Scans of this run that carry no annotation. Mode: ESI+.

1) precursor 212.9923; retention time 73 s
No.;mz;intensity
1;90.9791;0.06
2;97.8629;0.09
3;97.9942;0.18
4;101.0035;0.06
5;106.9970;0.28
6;107.9996;0.08
7;116.0038;0.14
8;117.0022;0.08
9;120.0006;0.06
10;125.0119;0.07
11;134.9780;0.23
12;135.0520;0.11
13;137.0003;0.74
14;137.0390;0.06
15;137.8774;0.07
16;137.9979;0.12
17;142.0713;0.07
18;143.0384;0.06
19;146.0069;1.00
20;147.0027;0.16
21;148.0057;0.07
22;149.0609;0.06
23;150.9549;0.06
24;163.9587;0.07
25;164.9680;0.06
26;169.9634;0.06
27;170.9664;0.07
28;171.0757;0.06
29;174.9896;0.08
30;176.0074;0.33
31;183.9827;0.06
32;194.9563;0.06
33;195.9496;0.07
34;196.9594;0.11
35;199.9257;0.07
36;211.0891;0.06

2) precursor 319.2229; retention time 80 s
No.;mz;intensity
1;102.0272;0.08
2;107.8660;0.07
3;151.1481;0.05
4;162.9730;1.00
5;163.9722;0.04
6;164.9712;0.07
7;174.2138;0.06
8;180.9845;0.32
9;181.9931;0.05
10;182.9717;0.07
11;183.9638;0.05
12;198.9953;0.14
13;201.0021;0.05
14;210.9531;0.07
15;237.1153;0.05
16;238.9269;0.05
17;239.9525;0.06
18;240.7763;0.05
19;240.9886;0.72
20;241.9420;0.05
21;241.9833;0.11
22;242.9825;0.06
23;251.0850;0.06
24;259.0041;0.06
25;260.8827;0.05
26;281.9790;0.06
27;290.9458;0.08
28;317.2121;0.08

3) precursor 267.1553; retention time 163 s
No.;mz;intensity
1;114.0968;0.09
2;125.0008;0.09
3;125.9885;0.09
4;128.1197;0.14
5;130.0712;0.10
6;134.9787;0.09
7;142.0593;0.08
8;147.0846;0.11
9;155.1075;0.09
10;163.0882;0.11
11;170.0645;0.10
12;174.0509;0.09
13;182.0980;0.16
14;186.0929;0.13
15;194.0942;0.21
16;195.0312;0.09
17;195.1030;0.19
18;196.1199;0.17
19;203.0105;0.08
20;204.0440;0.11
21;204.0770;0.11
22;209.1212;0.09
23;211.1150;0.08
24;213.2574;0.09
25;215.0574;0.09
26;215.1158;0.09
27;222.1223;0.11
28;223.1201;0.10
29;231.1586;0.10
30;246.1580;0.10
31;248.1432;0.31
32;249.1529;0.11
33;250.0768;0.09
34;265.1057;0.15
35;265.1427;0.19
36;267.1558;1.00

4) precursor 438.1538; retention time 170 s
No.;mz;intensity
1;121.0743;0.06
2;125.0564;0.05
3;143.0824;0.05
4;190.1152;0.08
5;193.0849;0.06
6;205.0916;0.05
7;211.0702;0.06
8;212.1139;0.06
9;213.1354;0.07
10;219.0717;0.06
11;234.1518;0.06
12;236.1274;0.06
13;239.0562;0.06
14;242.1198;0.05
15;243.1147;0.05
16;251.0706;0.06
17;260.1150;0.05
18;270.1020;0.06
19;278.1255;0.05
20;286.1586;0.05
21;296.1099;0.07
22;300.1090;0.07
23;303.0945;0.05
24;319.1776;0.06
25;332.1902;0.06
26;350.1217;0.06
27;363.1066;0.06
28;380.1057;0.05
29;394.1398;0.06
30;405.2289;0.05
31;418.6964;0.08
32;420.1491;0.06
33;435.2454;0.07
34;435.4895;0.05
35;436.2101;0.06
36;438.1549;1.00

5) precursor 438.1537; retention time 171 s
No.;mz;intensity
1;105.0690;0.04
2;107.0613;0.03
3;135.0828;0.03
4;137.0212;0.03
5;149.0375;0.03
6;211.0859;0.03
7;215.0836;0.04
8;216.1123;0.02
9;227.1365;0.03
10;236.0534;0.03
11;237.0836;0.04
12;242.1160;0.04
13;251.0659;0.03
14;253.1251;0.03
15;266.0524;0.03
16;267.0879;0.03
17;300.2908;0.03
18;313.2225;0.03
19;323.1557;0.03
20;340.1607;0.03
21;358.1217;0.03
22;358.1685;0.03
23;371.1911;0.03
24;376.8608;0.03
25;381.1539;0.03
26;387.2905;0.03
27;405.2126;0.04
28;419.2078;0.03
29;420.1523;0.04
30;429.1867;0.03
31;433.0671;0.03
32;434.2080;0.03
33;436.2024;0.03
34;436.2182;0.03
35;436.2637;0.04
36;438.1566;1.00

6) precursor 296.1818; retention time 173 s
No.;mz;intensity
1;94.9803;0.04
2;105.0685;0.10
3;124.0741;0.04
4;132.0764;0.04
5;139.0906;0.04
6;139.1518;0.04
7;149.0632;0.04
8;159.9115;0.04
9;161.0900;0.04
10;162.0604;0.04
11;164.0784;0.04
12;170.0697;0.04
13;177.1339;0.04
14;179.0595;0.04
15;189.0628;0.04
16;193.0600;0.04
17;194.0734;0.04
18;206.0989;0.04
19;212.0935;0.04
20;216.0597;0.04
21;219.0628;0.04
22;219.0954;0.05
23;220.1009;0.05
24;220.1292;0.05
25;224.0873;0.04
26;246.0553;0.04
27;256.1211;0.04
28;257.1414;0.04
29;258.0518;0.04
30;260.2497;0.04
31;262.1141;0.04
32;269.9907;0.04
33;276.1639;0.04
34;293.2451;0.04
35;294.1703;0.21
36;296.1835;1.00

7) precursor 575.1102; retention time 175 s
No.;mz;intensity
1;121.0691;0.05
2;181.1376;0.05
3;205.1258;0.05
4;264.0328;0.09
5;278.0452;0.15
6;279.0476;0.05
7;286.0913;0.06
8;296.1927;0.08
9;304.1621;0.05
10;309.1185;0.06
11;311.1409;0.06
12;319.0793;0.05
13;332.0570;0.06
14;339.1253;0.05
15;349.0797;0.05
16;352.8904;0.06
17;368.6533;0.05
18;374.0660;0.15
19;374.1420;0.07
20;376.0787;0.07
21;393.0381;0.06
22;399.6830;0.06
23;405.1207;0.05
24;406.1187;0.05
25;428.2679;0.06
26;438.6892;0.05
27;446.1250;0.29
28;447.1218;0.16
29;448.1260;0.10
30;459.0623;0.06
31;469.1916;0.06
32;503.0889;0.06
33;560.2865;0.05
34;572.2703;0.08
35;573.3596;0.05
36;575.1127;1.00

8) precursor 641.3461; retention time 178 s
No.;mz;intensity
1;93.0716;0.12
2;163.1109;0.12
3;167.1134;0.11
4;238.1246;0.12
5;276.0911;0.13
6;294.1691;0.29
7;296.1826;0.49
8;313.0571;0.14
9;333.2222;0.12
10;349.1717;0.29
11;349.2581;0.14
12;367.2195;0.25
13;369.2079;0.19
14;371.1628;0.42
15;379.2020;0.15
16;395.2091;0.25
17;399.1909;0.11
18;405.2542;0.15
19;445.6867;0.12
20;462.1854;0.13
21;474.1656;0.12
22;479.2595;0.30
23;532.2252;0.12
24;534.0818;0.11
25;535.3014;0.13
26;579.3546;0.53
27;580.3524;0.25
28;581.3301;0.12
29;594.2921;0.14
30;597.3626;0.15
31;628.2911;0.23
32;633.3401;0.11
33;638.3937;0.14
34;639.2197;0.11
35;639.3260;0.37
36;641.3466;1.00

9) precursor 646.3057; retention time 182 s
No.;mz;intensity
1;116.0725;0.17
2;143.0812;0.11
3;177.0968;0.10
4;184.1015;0.14
5;185.0803;0.10
6;210.0297;0.14
7;211.1034;0.10
8;224.0469;0.36
9;226.0520;0.14
10;233.1600;0.10
11;244.0486;0.11
12;244.1345;0.29
13;244.1670;0.10
14;296.1829;0.16
15;299.1607;0.16
16;309.1324;0.10
17;315.0414;0.10
18;344.1642;0.16
19;345.2143;0.10
20;349.1730;0.32
21;359.1994;0.10
22;361.1901;0.10
23;365.2225;0.11
24;373.2378;0.10
25;416.1589;0.14
26;426.2141;0.10
27;459.1994;0.15
28;487.2576;0.13
29;531.2477;0.15
30;628.2981;1.00
31;628.4360;0.10
32;629.3038;0.40
33;630.2975;0.59
34;631.3000;0.25
35;643.3328;0.13
36;644.3351;0.21

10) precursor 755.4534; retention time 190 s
No.;mz;intensity
1;177.0940;0.04
2;189.1803;0.04
3;195.1088;0.04
4;196.1109;0.04
5;208.0950;0.04
6;220.1393;0.06
7;242.1399;0.04
8;260.1480;0.05
9;263.0826;0.04
10;264.1205;0.13
11;266.1398;0.04
12;277.1501;0.04
13;281.1537;0.03
14;282.1319;0.09
15;282.1758;0.04
16;283.1352;0.04
17;299.1334;0.09
18;323.1903;0.04
19;349.1648;0.05
20;379.1813;0.39
21;380.1874;0.20
22;381.1897;0.06
23;382.2073;0.04
24;397.1969;0.13
25;398.1976;0.08
26;399.1796;0.05
27;425.1920;0.04
28;430.2516;0.05
29;526.2907;0.05
30;532.0273;0.04
31;540.2690;0.40
32;541.2687;0.07
33;558.2746;0.05
34;572.3252;0.04
35;753.4149;0.05
36;755.4559;1.00

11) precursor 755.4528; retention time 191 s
No.;mz;intensity
1;130.0007;0.03
2;167.1055;0.03
3;169.0471;0.06
4;242.1436;0.03
5;250.0577;0.03
6;260.1473;0.05
7;264.1187;0.15
8;265.1250;0.06
9;281.1292;0.04
10;282.1314;0.20
11;294.1424;0.03
12;299.1388;0.03
13;332.6554;0.03
14;346.1183;0.03
15;361.1746;0.04
16;379.1826;0.45
17;380.1842;0.06
18;391.2169;0.03
19;397.1951;0.16
20;398.1995;0.06
21;459.2460;0.03
22;540.2675;0.37
23;541.2697;0.13
24;542.2813;0.03
25;545.3493;0.03
26;558.2783;0.05
27;559.2772;0.03
28;668.7367;0.03
29;684.8390;0.03
30;706.4128;0.03
31;707.5135;0.03
32;737.4454;0.07
33;738.4423;0.04
34;753.2645;0.03
35;753.4207;0.03
36;755.4551;1.00

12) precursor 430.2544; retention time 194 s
No.;mz;intensity
1;105.0665;0.13
2;107.0860;0.08
3;109.0661;0.08
4;138.1066;0.09
5;145.0447;0.09
6;147.1183;0.14
7;160.0700;0.07
8;167.0593;0.10
9;173.1016;0.08
10;182.1648;0.10
11;211.0628;0.08
12;220.0890;0.08
13;227.2324;0.08
14;242.1338;0.07
15;243.1072;0.08
16;252.0697;0.09
17;259.1462;0.08
18;273.0799;0.07
19;292.1044;0.09
20;292.1282;0.09
21;310.1269;0.08
22;311.1547;0.07
23;315.1604;0.11
24;317.1019;0.08
25;317.1666;0.15
26;333.6617;0.11
27;346.2095;0.08
28;356.0715;0.07
29;356.1333;0.09
30;383.2260;0.08
31;385.7135;0.07
32;394.2382;0.10
33;425.0651;0.07
34;428.1937;0.09
35;428.2422;0.39
36;430.2552;1.00

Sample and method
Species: Cyanobacteria
MS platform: maXis
Preparation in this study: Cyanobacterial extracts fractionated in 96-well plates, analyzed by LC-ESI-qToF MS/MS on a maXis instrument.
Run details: method: LC-ESI-qToF MS/MS, maXis
Study: Cyanobacteria
Repository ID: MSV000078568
